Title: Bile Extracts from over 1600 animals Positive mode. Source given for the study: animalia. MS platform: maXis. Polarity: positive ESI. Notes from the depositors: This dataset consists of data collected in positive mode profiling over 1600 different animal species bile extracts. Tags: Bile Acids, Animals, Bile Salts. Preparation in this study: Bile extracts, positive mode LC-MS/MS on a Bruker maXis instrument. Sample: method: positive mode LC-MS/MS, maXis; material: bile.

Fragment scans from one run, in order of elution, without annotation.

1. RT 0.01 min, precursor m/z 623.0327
++++ above 50% of base peak: 540.0057 623.0323. +++ 20-50%: 477.9883 558.0192 475.9955 393.9693 455.9859. ++ 5-20%: 415.9720 413.9749 541.0089.

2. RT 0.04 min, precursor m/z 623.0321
++++ above 50% of base peak: 540.0073 623.0332. +++ 20-50%: 477.9888 558.0157 393.9678 475.9927 455.9861 415.9720. ++ 5-20%: 541.0084 413.9717.

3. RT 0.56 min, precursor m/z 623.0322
++++ above 50% of base peak: 540.0060 623.0319. +++ 20-50%: 477.9883 558.0175 475.9937 455.9853 393.9698. ++ 5-20%: 415.9718 413.9776 331.9512.

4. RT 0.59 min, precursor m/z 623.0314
++++ above 50% of base peak: 540.0078 623.0323. +++ 20-50%: 477.9888 558.0168 455.9856 393.9663. ++ 5-20%: 475.9927 541.0077 413.9745 415.9741.

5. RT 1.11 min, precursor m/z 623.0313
++++ above 50% of base peak: 540.0062 623.0318. +++ 20-50%: 477.9885 558.0153 393.9682 475.9931 455.9849. ++ 5-20%: 541.0109 415.9728 413.9784.

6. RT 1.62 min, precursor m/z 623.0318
++++ above 50% of base peak: 540.0056 623.0328. +++ 20-50%: 477.9898 558.0172 475.9921 393.9692 455.9862 413.9758. ++ 5-20%: 415.9724 331.9513.

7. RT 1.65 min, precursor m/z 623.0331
++++ above 50% of base peak: 540.0065 623.0309. +++ 20-50%: 477.9865 558.0152 475.9928 455.9874 393.9696. ++ 5-20%: 415.9723 413.9743 331.9524.

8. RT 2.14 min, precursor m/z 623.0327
++++ above 50% of base peak: 540.0038 623.0323. +++ 20-50%: 477.9890 558.0159 475.9949 455.9878 393.9698. ++ 5-20%: 331.9537 415.9723 413.9750.

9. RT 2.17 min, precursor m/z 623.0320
++++ above 50% of base peak: 540.0052 623.0312. +++ 20-50%: 477.9885 558.0146 455.9878 475.9938 393.9706. ++ 5-20%: 413.9771 415.9724 541.0087.

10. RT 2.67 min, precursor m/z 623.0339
++++ above 50% of base peak: 540.0058 623.0322. +++ 20-50%: 477.9887 558.0184 393.9688 475.9938 455.9880. ++ 5-20%: 415.9726 413.9782 541.0124.

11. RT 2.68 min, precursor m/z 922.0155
++++ above 50% of base peak: 922.0150 301.0714. ++ 5-20%: 302.0737. + below 5%: 789.9986 301.0004 279.0941 303.0659 226.0258.

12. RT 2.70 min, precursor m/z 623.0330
++++ above 50% of base peak: 540.0067 623.0331. +++ 20-50%: 477.9896 558.0125 393.9693 475.9897. ++ 5-20%: 455.9857 413.9782 415.9733 331.9526.

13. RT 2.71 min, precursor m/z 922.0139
++++ above 50% of base peak: 922.0160. ++ 5-20%: 301.0713. + below 5%: 302.0699 301.0111 303.0495 790.9991 302.0367 677.9716 789.9924 622.0231.

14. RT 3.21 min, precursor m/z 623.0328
++++ above 50% of base peak: 540.0059 623.0327. +++ 20-50%: 477.9905 558.0198 475.9930 393.9666. ++ 5-20%: 455.9864 413.9740 415.9713 541.0127.

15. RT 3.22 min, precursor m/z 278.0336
++++ above 50% of base peak: 158.9755 151.0169. +++ 20-50%: 160.9730 187.9834 185.9808. ++ 5-20%: 153.0142 152.0223 186.9698 149.0226 188.9693.

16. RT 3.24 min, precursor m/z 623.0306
++++ above 50% of base peak: 540.0066 623.0301. +++ 20-50%: 477.9877 558.0194 393.9690 455.9879 475.9925. ++ 5-20%: 413.9752 415.9720 541.0118.

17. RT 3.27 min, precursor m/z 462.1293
++++ above 50% of base peak: 148.0031 305.0875. +++ 20-50%: 255.1131 283.1064. ++ 5-20%: 430.1115 306.0650 323.1012 295.1148 306.0921 150.0029.

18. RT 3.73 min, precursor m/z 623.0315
++++ above 50% of base peak: 540.0068 623.0322. +++ 20-50%: 477.9888 558.0187 393.9689. ++ 5-20%: 455.9868 475.9945 413.9778 415.9687 331.9527.

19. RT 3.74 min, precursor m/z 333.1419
++++ above 50% of base peak: 241.0956. +++ 20-50%: 255.1052 283.1032 226.0736 229.0960 213.1036. ++ 5-20%: 242.0833 239.0758 237.1042 240.0883.

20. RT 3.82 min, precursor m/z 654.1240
++++ above 50% of base peak: 478.0925 460.0821 480.0930. +++ 20-50%: 462.0864. ++ 5-20%: 461.0901 479.1014 481.0905 463.0901 482.0818 147.0416.

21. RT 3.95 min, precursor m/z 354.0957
++++ above 50% of base peak: 245.0756 246.0740. ++ 5-20%: 255.0069 158.9772 247.0744 219.1129 177.1011 178.1104 174.0971 267.0829.

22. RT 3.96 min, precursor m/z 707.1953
++++ above 50% of base peak: 531.1533 533.1537. +++ 20-50%: 532.1564 707.1859. ++ 5-20%: 534.1479 535.1486 533.0837. + below 5%: 489.1370 622.0243 644.0212.

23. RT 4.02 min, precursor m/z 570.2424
++++ above 50% of base peak: 570.2349. ++ 5-20%: 148.0031 534.2260 516.2216 552.1951 535.2228 518.2690 447.2690 165.1291 554.2563.

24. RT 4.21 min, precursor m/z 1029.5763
++++ above 50% of base peak: 462.2657 516.2971. +++ 20-50%: 498.2865 463.2687. ++ 5-20%: 480.2761 337.2508 517.3005 208.0629 499.2899 464.2673.

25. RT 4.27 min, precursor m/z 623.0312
++++ above 50% of base peak: 540.0045 623.0323. +++ 20-50%: 477.9898 558.0181 393.9704 475.9928 455.9868. ++ 5-20%: 413.9765 415.9724 541.0114.

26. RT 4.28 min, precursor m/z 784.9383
++++ above 50% of base peak: 538.2809 462.2657. +++ 20-50%: 516.2976 539.2844 463.2688 337.2513 208.0628. ++ 5-20%: 498.2868 480.2747 520.2715.

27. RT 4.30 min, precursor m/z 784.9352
++++ above 50% of base peak: 538.2805 462.2660. +++ 20-50%: 516.2979 463.2702 539.2845 337.2509 208.0632. ++ 5-20%: 498.2883 480.2792 520.2683.

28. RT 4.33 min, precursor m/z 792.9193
++++ above 50% of base peak: 462.2646. +++ 20-50%: 337.2519 463.2671 208.0629. ++ 5-20%: 516.3015 500.2140 538.2787 480.2766 498.2876 560.2648.

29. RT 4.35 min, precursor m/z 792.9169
++++ above 50% of base peak: 462.2663. +++ 20-50%: 337.2484 538.2772 208.0630 463.2712 516.2958. ++ 5-20%: 480.2711 560.2649 500.2146 498.2870.

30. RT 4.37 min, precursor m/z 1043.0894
++++ above 50% of base peak: 538.2822 516.2961 462.2667. +++ 20-50%: 498.2882 517.3002 539.2791 463.2679 480.2796. ++ 5-20%: 1031.5815 1032.5864.

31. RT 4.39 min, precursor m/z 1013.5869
++++ above 50% of base peak: 462.2645. +++ 20-50%: 463.2695 337.2516 480.2777. ++ 5-20%: 516.3011 498.2864 208.0599 464.2696 481.2823 499.2910.

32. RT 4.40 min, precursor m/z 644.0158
++++ above 50% of base peak: 572.2548. +++ 20-50%: 573.2583 554.2437 590.2742. ++ 5-20%: 644.0123 536.2385 255.2098 462.2730 208.0550 555.2557.

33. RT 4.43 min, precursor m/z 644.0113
++++ above 50% of base peak: 572.2598. +++ 20-50%: 554.2474 573.2580. ++ 5-20%: 590.2830 554.1808 590.2244 555.2529 462.2703 536.1963 208.0651.

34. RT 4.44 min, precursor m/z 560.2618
++++ above 50% of base peak: 560.2638. ++ 5-20%: 524.2336 255.2070 126.0202 522.2174. + below 5%: 208.0608 504.2227 558.2407 270.0424 337.2536.

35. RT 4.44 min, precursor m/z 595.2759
++++ above 50% of base peak: 572.2570. +++ 20-50%: 554.2477 573.2570. ++ 5-20%: 536.2369 590.2691 555.2397 595.2708 574.2567 518.2321 204.0007.

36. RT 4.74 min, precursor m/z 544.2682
++++ above 50% of base peak: 544.2665. ++ 5-20%: 542.2422 208.0619 526.2552 190.0851 460.2523. + below 5%: 147.1141 134.1022 178.0860 201.1627.

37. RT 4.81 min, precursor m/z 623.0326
++++ above 50% of base peak: 540.0059 623.0310. +++ 20-50%: 477.9890 558.0144 393.9689 475.9954 455.9883. ++ 5-20%: 413.9781 415.9723 331.9509.

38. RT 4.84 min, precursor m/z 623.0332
++++ above 50% of base peak: 540.0057 623.0332. +++ 20-50%: 477.9893 558.0162 393.9704 475.9940. ++ 5-20%: 455.9903 413.9784 415.9678 331.9523.

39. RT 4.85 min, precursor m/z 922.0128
++++ above 50% of base peak: 922.0112. ++ 5-20%: 238.0697. + below 5%: 790.0068 577.2784 239.0733 504.3020 243.1638 503.2362 562.2473 140.0655.

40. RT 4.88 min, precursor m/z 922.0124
++++ above 50% of base peak: 922.0161. ++ 5-20%: 238.0716 602.3121. + below 5%: 790.0021 184.0243 540.2413 239.0804 522.2155 504.3268 341.3053.

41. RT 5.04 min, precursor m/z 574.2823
++++ above 50% of base peak: 148.0024. +++ 20-50%: 542.2609 530.2892. ++ 5-20%: 502.3060 542.3095 161.1296 175.1465 252.0438 201.1630 518.3030.

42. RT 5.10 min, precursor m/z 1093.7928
++++ above 50% of base peak: 329.2453. +++ 20-50%: 347.2570 330.2489. ++ 5-20%: 255.2092 311.2358 348.2594.

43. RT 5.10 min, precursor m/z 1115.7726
++++ above 50% of base peak: 405.2594 387.2485. +++ 20-50%: 406.2625. ++ 5-20%: 388.2531 329.2452 751.5103 347.2556 330.2507. + below 5%: 428.2749 752.5142.

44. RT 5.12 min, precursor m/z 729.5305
++++ above 50% of base peak: 329.2460. +++ 20-50%: 255.2094 330.2488. ++ 5-20%: 311.2328 175.1457 301.2504 167.1029 256.2129 293.2213 247.1731.

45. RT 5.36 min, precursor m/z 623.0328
++++ above 50% of base peak: 540.0067 623.0327. +++ 20-50%: 477.9889 558.0146 475.9947 455.9885 393.9722. ++ 5-20%: 415.9741 413.9739 331.9534.

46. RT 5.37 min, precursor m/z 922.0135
++++ above 50% of base peak: 922.0137. +++ 20-50%: 473.3164. ++ 5-20%: 471.3003 474.3160 441.3365. + below 5%: 561.2827 473.2340 472.2387 790.0050 471.2457.

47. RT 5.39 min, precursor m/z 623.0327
++++ above 50% of base peak: 623.0332 540.0034. +++ 20-50%: 477.9886 558.0191 393.9711 475.9916 455.9868. ++ 5-20%: 415.9697 413.9755 331.9533.

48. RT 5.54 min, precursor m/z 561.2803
++++ above 50% of base peak: 142.9373. +++ 20-50%: 140.0689. ++ 5-20%: 561.2784 144.9331 445.2875 160.9478 229.1911 147.9990 441.3155. + below 5%: 213.1647.

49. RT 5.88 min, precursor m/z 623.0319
++++ above 50% of base peak: 540.0073 623.0300. +++ 20-50%: 477.9902 558.0129 475.9905 393.9694 455.9869. ++ 5-20%: 331.9543 413.9733 415.9734.

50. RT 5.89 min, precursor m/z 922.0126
++++ above 50% of base peak: 922.0143. ++ 5-20%: 518.3143 459.2244. + below 5%: 104.1018 184.0554 789.9415 270.9668 289.2128 498.2564 311.2277.

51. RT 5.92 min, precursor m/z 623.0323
++++ above 50% of base peak: 623.0333 540.0057. +++ 20-50%: 477.9882 558.0135 475.9916 455.9911 393.9700. ++ 5-20%: 413.9786 541.0118 331.9569.

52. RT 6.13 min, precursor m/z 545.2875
++++ above 50% of base peak: 142.9382. ++ 5-20%: 459.2426 184.0740 160.9489 485.2550 146.9818 144.9371 104.1074 339.2912 164.9191.

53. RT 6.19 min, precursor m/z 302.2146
++++ above 50% of base peak: 204.1392. ++ 5-20%: 144.0830 148.0721 205.1447 284.9512 300.2208 106.0625 161.0950 191.1218 233.1190.

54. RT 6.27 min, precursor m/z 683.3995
++++ above 50% of base peak: 683.3948. ++ 5-20%: 622.0370 623.0301 170.0684 126.0558. + below 5%: 457.9683 218.9099.

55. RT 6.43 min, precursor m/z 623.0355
++++ above 50% of base peak: 623.0279 540.0063. +++ 20-50%: 477.9872 558.0151 393.9686. ++ 5-20%: 455.9913 475.9947 331.9486 415.9714 351.9629.

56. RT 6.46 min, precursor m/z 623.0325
++++ above 50% of base peak: 540.0079 623.0337. +++ 20-50%: 477.9909 558.0191 475.9904. ++ 5-20%: 393.9686 455.9878 331.9572 415.9702 413.9756.

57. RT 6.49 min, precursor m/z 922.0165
++++ above 50% of base peak: 922.0145 301.1425. ++ 5-20%: 302.1314 301.0782 644.0229 134.9969 303.2263 107.0838 546.3534 270.9705.

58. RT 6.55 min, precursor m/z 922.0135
++++ above 50% of base peak: 301.1393. ++ 5-20%: 135.0018 204.0846 483.2709 150.0125 131.0711 150.0418 404.0896 302.1048.

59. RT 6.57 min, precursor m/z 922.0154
++++ above 50% of base peak: 922.0225 301.1413. ++ 5-20%: 104.1072 302.1483 337.2751 184.0715. + below 5%: 241.0688 301.0208 301.1913 769.1329.

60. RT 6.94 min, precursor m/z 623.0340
++++ above 50% of base peak: 540.0079 623.0322. +++ 20-50%: 477.9899 558.0158 393.9701 476.0000 455.9884. ++ 5-20%: 415.9758 331.9510 413.9765.

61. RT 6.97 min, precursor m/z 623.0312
++++ above 50% of base peak: 540.0052 623.0330. +++ 20-50%: 558.0170 477.9914 393.9708 455.9809 475.9875. ++ 5-20%: 415.9749 413.9767 541.0049.

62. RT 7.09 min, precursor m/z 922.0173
++++ above 50% of base peak: 922.0120. +++ 20-50%: 301.1358 184.0745. ++ 5-20%: 135.0034 338.2392 406.9601 605.1994 790.0319 302.1386 299.1684.

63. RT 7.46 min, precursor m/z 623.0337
++++ above 50% of base peak: 540.0079 623.0305. +++ 20-50%: 477.9871 558.0130 475.9916 393.9687 455.9848. ++ 5-20%: 413.9719 415.9769 331.9536.

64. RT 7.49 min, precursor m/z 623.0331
++++ above 50% of base peak: 540.0045 623.0336. +++ 20-50%: 477.9893 558.0185 393.9672 475.9950 455.9906. ++ 5-20%: 331.9561 413.9748 125.9904.

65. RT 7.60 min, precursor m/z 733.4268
++++ above 50% of base peak: 184.0715. ++ 5-20%: 733.4198 185.0746 103.0341 291.2294. + below 5%: 200.9530 449.2975 627.3076 319.1436 226.9548.

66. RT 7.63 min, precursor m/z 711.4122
++++ above 50% of base peak: 711.4157. ++ 5-20%: 377.2484 103.0359 131.0719 268.1853 270.9793 363.1516 133.0826 119.0327 584.6092.

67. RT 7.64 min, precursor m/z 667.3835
++++ above 50% of base peak: 667.3890. ++ 5-20%: 327.2231 311.2999 184.0592 135.0691 595.3458 622.0436 103.0412 291.2324 463.1828.

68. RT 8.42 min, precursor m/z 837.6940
++++ above 50% of base peak: 184.0714 654.6165. +++ 20-50%: 146.9810 778.6134 778.5787 779.5968 655.6210. ++ 5-20%: 653.5836 226.9469 776.5942.

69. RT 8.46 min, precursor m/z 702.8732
++++ above 50% of base peak: 184.0726 226.9503. ++ 5-20%: 158.9679 365.1126 134.9987 644.0156. + below 5%: 270.9738 362.9283 200.9492 163.0369.

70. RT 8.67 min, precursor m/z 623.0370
++++ above 50% of base peak: 540.0025 623.0278. +++ 20-50%: 477.9886 476.0001 558.0256 413.9744 393.9724. ++ 5-20%: 539.9510 331.9504 455.9811.

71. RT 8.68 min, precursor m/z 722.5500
++++ above 50% of base peak: 722.5511. +++ 20-50%: 184.0742 200.9498. ++ 5-20%: 226.9523 135.0003 542.4836 216.9218 467.2827 304.9817 244.9620.

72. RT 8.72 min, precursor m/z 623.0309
++++ above 50% of base peak: 540.0065 623.0343. +++ 20-50%: 477.9868 558.0166 475.9918 393.9636. ++ 5-20%: 455.9711 291.9387 455.9925 413.9734.

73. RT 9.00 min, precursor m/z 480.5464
++++ above 50% of base peak: 480.5405. ++ 5-20%: 216.9169 256.2877 184.8812 206.8935 242.8481 200.0083 134.9959 446.3210 218.9129.

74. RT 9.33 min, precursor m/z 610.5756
++++ above 50% of base peak: 200.9514 283.2615. +++ 20-50%: 610.5725 284.2610. ++ 5-20%: 216.9212 270.9707 134.9970 226.9516 336.9147 311.2957.

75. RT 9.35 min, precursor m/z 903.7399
++++ above 50% of base peak: 226.9510 903.7399. ++ 5-20%: 216.9206 362.9229 200.9567 396.8906 135.0002 900.7887 352.9015 200.9399.

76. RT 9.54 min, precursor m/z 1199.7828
++++ above 50% of base peak: 1199.7740. +++ 20-50%: 226.9497. ++ 5-20%: 216.9242 158.9586 448.9443 530.8408 495.8062 218.9257 320.8588 420.8726.

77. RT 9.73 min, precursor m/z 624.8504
++++ above 50% of base peak: 622.0259. +++ 20-50%: 216.9214 226.9511 158.9639 623.0358 540.0009. ++ 5-20%: 218.9207 477.9854 200.9539 393.9730.

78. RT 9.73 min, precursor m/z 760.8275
++++ above 50% of base peak: 226.9506 216.9234. +++ 20-50%: 158.9612. ++ 5-20%: 218.9204 184.0719 420.8707 352.8914 284.9102 134.9990 200.9560.

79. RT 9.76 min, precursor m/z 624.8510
++++ above 50% of base peak: 622.0297. +++ 20-50%: 226.9529 158.9629 623.0422. ++ 5-20%: 216.9115 540.0062 455.9796 476.0020 218.9256 415.9680.

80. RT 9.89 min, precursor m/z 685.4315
++++ above 50% of base peak: 685.4318. + below 5%: 216.9241.

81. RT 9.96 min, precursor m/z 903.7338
++++ above 50% of base peak: 226.9499. +++ 20-50%: 362.9217 903.7371. ++ 5-20%: 430.9114 200.9544 158.9530 270.9659 900.7563 216.9106 685.4269.

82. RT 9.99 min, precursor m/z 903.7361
++++ above 50% of base peak: 226.9510. +++ 20-50%: 362.9301 903.7479. ++ 5-20%: 430.8989 270.9719 294.9368 216.9155 420.8774 200.9542 158.9596.

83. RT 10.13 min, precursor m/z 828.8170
++++ above 50% of base peak: 226.9506. +++ 20-50%: 216.9190 420.8798 158.9623. ++ 5-20%: 352.8889 362.9220 135.0042 218.9150 826.7787 200.9523.

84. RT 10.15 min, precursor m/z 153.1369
++++ above 50% of base peak: 153.1364. ++ 5-20%: 125.1060 96.0773. + below 5%: 137.1088 111.0934 124.0949 110.0986 109.0751.

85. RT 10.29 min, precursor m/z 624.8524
++++ above 50% of base peak: 622.0267. +++ 20-50%: 216.9222 226.9512 158.9654 540.0060. ++ 5-20%: 200.9467 623.0079 623.0470 218.9157 477.9967.

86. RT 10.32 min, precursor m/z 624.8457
++++ above 50% of base peak: 622.0287 226.9501 216.9228. +++ 20-50%: 540.0027 623.0375 158.9637. ++ 5-20%: 218.9183 477.9922 158.9367 455.9645.

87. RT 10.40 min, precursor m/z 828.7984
++++ above 50% of base peak: 226.9520. +++ 20-50%: 216.9226. ++ 5-20%: 352.8911 420.8810 362.9214 826.7578 158.9628 218.9166 422.8732 430.8907.

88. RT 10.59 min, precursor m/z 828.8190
++++ above 50% of base peak: 226.9511. +++ 20-50%: 216.9233 826.7551 420.8803 158.9561. ++ 5-20%: 294.9367 352.9013 284.9068 362.9288 218.9143.

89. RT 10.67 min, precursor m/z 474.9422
++++ above 50% of base peak: 135.0019. ++ 5-20%: 136.0034 200.9554 473.3147 134.0144 213.0323 268.9623 202.9824 473.3525 270.9729.

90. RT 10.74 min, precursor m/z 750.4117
++++ above 50% of base peak: 709.3809 711.3842. +++ 20-50%: 710.3930 710.3378. ++ 5-20%: 134.9995 270.9737 712.3823 226.9526 200.9544 158.9663.

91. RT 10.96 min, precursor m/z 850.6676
++++ above 50% of base peak: 850.6604. +++ 20-50%: 226.9483. ++ 5-20%: 158.9579 146.9852 185.0421 714.9563 270.9708 120.0015 199.0537.

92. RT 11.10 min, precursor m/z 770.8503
++++ above 50% of base peak: 226.9508. +++ 20-50%: 158.9614. ++ 5-20%: 362.9196 294.9429 430.9180 227.9487. + below 5%: 135.0032.

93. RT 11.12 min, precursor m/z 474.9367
++++ above 50% of base peak: 135.0008. ++ 5-20%: 135.9995 200.9476 134.0169 204.0609 269.0051 473.3307 158.9541 473.3090. + below 5%: 228.1077.

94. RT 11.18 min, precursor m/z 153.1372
++++ above 50% of base peak: 153.1363. ++ 5-20%: 125.1024 96.0799 111.0896. + below 5%: 124.0852 99.0823 97.0801.

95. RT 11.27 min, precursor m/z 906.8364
++++ above 50% of base peak: 226.9517. +++ 20-50%: 362.9265 430.9130. ++ 5-20%: 294.9459 158.9664 498.8822 294.9128 431.9202. + below 5%: 566.8693 135.0014.

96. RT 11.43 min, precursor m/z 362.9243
++++ above 50% of base peak: 158.9622. +++ 20-50%: 226.9500. ++ 5-20%: 360.3633 105.0299 162.0494 361.2505 361.1205 361.1668 361.2060 169.0047.

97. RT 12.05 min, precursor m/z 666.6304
++++ above 50% of base peak: 311.2902. +++ 20-50%: 226.9510 312.2924. ++ 5-20%: 158.9664. + below 5%: 158.9357 200.9548 313.2981 200.9336 134.9988 270.9707.

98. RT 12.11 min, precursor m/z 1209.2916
++++ above 50% of base peak: 1209.2928 1207.2930. +++ 20-50%: 226.9498. ++ 5-20%: 1207.1906 270.9745 430.9020 294.9353 226.9085 532.8625 362.9305.

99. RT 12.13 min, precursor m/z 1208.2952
++++ above 50% of base peak: 1208.2982. +++ 20-50%: 226.9505. ++ 5-20%: 270.9718 135.0063 158.9584 566.8937 532.8891 430.9019 634.8539 420.8936.

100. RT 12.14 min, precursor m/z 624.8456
++++ above 50% of base peak: 622.0337 226.9505. +++ 20-50%: 216.9219 158.9654 623.0259. ++ 5-20%: 540.0062 218.9185 200.9468 270.9767 477.9714.

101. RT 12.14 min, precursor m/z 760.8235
++++ above 50% of base peak: 184.0718 226.9512. +++ 20-50%: 216.9223 218.9192. ++ 5-20%: 158.9641 200.9519 352.9022 420.8767 185.0820 284.9193.

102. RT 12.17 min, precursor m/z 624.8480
++++ above 50% of base peak: 622.0216. +++ 20-50%: 226.9472 216.9210 623.0355. ++ 5-20%: 200.9517 539.9948 158.9606 218.9194 621.9134 477.9862.

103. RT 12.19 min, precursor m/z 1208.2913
++++ above 50% of base peak: 1208.2954. +++ 20-50%: 226.9514. ++ 5-20%: 158.9602 294.9447. + below 5%: 362.9178 870.7555 430.9189 726.5748 566.8757 498.8938.

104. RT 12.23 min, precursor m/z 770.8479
++++ above 50% of base peak: 226.9495. ++ 5-20%: 158.9622 362.9203 430.9091. + below 5%: 294.9360 227.9517.

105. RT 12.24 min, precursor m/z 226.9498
++++ above 50% of base peak: 162.9928. +++ 20-50%: 164.9855. ++ 5-20%: 163.9931 172.9853 158.9619 162.9416 102.9338 144.9599 169.0766 198.1094.

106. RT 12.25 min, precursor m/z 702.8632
++++ above 50% of base peak: 226.9501. +++ 20-50%: 184.0728. ++ 5-20%: 158.9617 362.9244 430.9153. + below 5%: 227.9552.

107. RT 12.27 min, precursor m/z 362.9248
++++ above 50% of base peak: 158.9621. ++ 5-20%: 226.9512 226.9297 159.9612 226.8612 125.0775. + below 5%: 207.1536 158.8933 137.0982 262.2071.

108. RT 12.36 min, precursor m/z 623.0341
++++ above 50% of base peak: 623.0352 540.0073. +++ 20-50%: 558.0198 477.9917 393.9686 475.9865. ++ 5-20%: 455.9870 415.9735 540.9874 413.9833.

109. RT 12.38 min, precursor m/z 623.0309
++++ above 50% of base peak: 540.0051 623.0325. +++ 20-50%: 558.0187 477.9882 393.9682 415.9769 475.9938. ++ 5-20%: 455.9947 455.9759 331.9539.

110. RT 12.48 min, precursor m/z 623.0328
++++ above 50% of base peak: 540.0070 623.0296. +++ 20-50%: 477.9908 558.0217 475.9901 393.9696. ++ 5-20%: 455.9857 541.0082 331.9537 415.9697.

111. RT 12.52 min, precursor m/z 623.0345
++++ above 50% of base peak: 540.0049 623.0304. +++ 20-50%: 477.9890 558.0184 393.9695 455.9881. ++ 5-20%: 475.9922 413.9774 415.9738 541.0060.

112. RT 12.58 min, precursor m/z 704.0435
++++ above 50% of base peak: 644.0118. +++ 20-50%: 184.0710. ++ 5-20%: 645.0109 544.3752 602.0263 555.5332 185.0746 294.9189 412.8647 497.8535.

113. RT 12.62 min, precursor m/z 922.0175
++++ above 50% of base peak: 922.0145. ++ 5-20%: 301.1414 622.0267. + below 5%: 301.0706 789.9632 612.3304 711.2511 334.9217 590.3771 829.3706.

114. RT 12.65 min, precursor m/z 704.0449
++++ above 50% of base peak: 644.0113. +++ 20-50%: 184.0710. ++ 5-20%: 645.0184 622.0298 602.0209 646.0235 581.2812 643.8716 541.7044 593.2983.

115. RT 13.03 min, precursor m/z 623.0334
++++ above 50% of base peak: 540.0051 623.0333. +++ 20-50%: 477.9879 558.0165 475.9928 393.9709 455.9877. ++ 5-20%: 413.9743 415.9713 331.9523.

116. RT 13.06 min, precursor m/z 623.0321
++++ above 50% of base peak: 623.0307 540.0063. +++ 20-50%: 477.9892 558.0173 393.9716 455.9886 475.9952. ++ 5-20%: 541.0084 413.9748 415.9724.

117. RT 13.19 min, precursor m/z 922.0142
++++ above 50% of base peak: 922.0099. + below 5%: 789.9464 301.1248 433.9469 790.0087.

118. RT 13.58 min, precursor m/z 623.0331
++++ above 50% of base peak: 623.0313 540.0046. +++ 20-50%: 477.9873 558.0193 393.9722 475.9925. ++ 5-20%: 455.9887 415.9742 413.9723 331.9515.

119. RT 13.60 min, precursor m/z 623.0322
++++ above 50% of base peak: 540.0057 623.0320. +++ 20-50%: 477.9894 558.0159 475.9924. ++ 5-20%: 393.9695 455.9887 415.9734 331.9532 413.9775.
